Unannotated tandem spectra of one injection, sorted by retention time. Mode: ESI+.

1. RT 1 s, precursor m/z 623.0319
mz,intensity
393.9582,13
413.9664,10
415.9620,11
455.9799,15
475.9861,18
477.9821,33
540.0021,85
541.0026,10
558.0127,29
623.0319,100

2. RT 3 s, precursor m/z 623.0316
mz,intensity
393.9610,11
413.9669,9
415.9619,10
455.9790,11
475.9862,12
477.9829,33
540.0019,77
541.0010,7
558.0134,24
623.0320,100

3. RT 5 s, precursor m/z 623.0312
mz,intensity
331.9382,8
393.9601,12
413.9676,8
415.9634,11
455.9799,13
475.9867,16
477.9821,33
540.0024,87
558.0139,27
623.0314,100

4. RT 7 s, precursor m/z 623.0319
mz,intensity
331.9382,8
393.9594,15
413.9657,12
415.9629,13
455.9797,13
475.9878,15
477.9825,33
540.0018,86
558.0136,31
623.0316,100

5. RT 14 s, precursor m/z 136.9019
mz,intensity
77.9820,21
78.9910,14
92.0019,72
93.0106,30
94.0188,100
95.0214,7
95.9975,21
107.0286,37
110.0156,22
125.0057,17

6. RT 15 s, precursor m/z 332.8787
mz,intensity
136.9015,66
144.9954,21
169.0016,50
185.0005,20
187.0151,100
215.0137,28
229.0289,32
247.0438,42
275.0389,61
293.0545,31

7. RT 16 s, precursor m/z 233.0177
mz,intensity
94.0180,100
100.9630,14
118.9768,32
119.9763,10
126.9868,14
136.9021,18
136.9909,11
138.0175,8
144.9979,23
163.0105,15

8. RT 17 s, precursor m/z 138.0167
mz,intensity
77.9830,17
78.9902,9
92.0016,50
93.0099,20
94.0185,53
95.9979,17
107.0286,18
110.0162,16
125.0056,16
138.0172,100

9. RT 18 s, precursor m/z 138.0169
mz,intensity
77.9832,12
92.0031,40
93.0092,22
94.0179,56
95.9977,9
107.0294,9
110.0158,14
118.9945,18
136.0280,12
138.0167,100

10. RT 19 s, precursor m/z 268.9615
mz,intensity
86.0117,6
98.0131,4
136.0249,4
138.0164,21
141.0285,21
165.0699,15
183.0819,15
210.0967,12
211.0806,100
212.0831,13

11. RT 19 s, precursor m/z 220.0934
mz,intensity
118.9926,9
136.0238,27
148.0258,72
160.0280,100
161.0309,9
176.0609,15
186.0475,8
187.0541,8
202.0813,27
220.0939,92

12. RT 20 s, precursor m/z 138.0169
mz,intensity
91.9770,11
92.0023,35
93.0097,23
94.0184,61
109.0079,11
110.0167,30
111.9962,12
118.9942,42
136.0241,15
138.0169,100

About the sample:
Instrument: impact HD
Preparation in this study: Extraction with 50% methanol-water; UPLC with Kinetex 1.7 um C18 column (50x2.1 mm); Bruker Maxis Impact Q-TOF, ESI positive mode, MS/MS.
Run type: medium control
Material: ground coffee culture extract
Time: day 1
Extract: 50% methanol in water
Data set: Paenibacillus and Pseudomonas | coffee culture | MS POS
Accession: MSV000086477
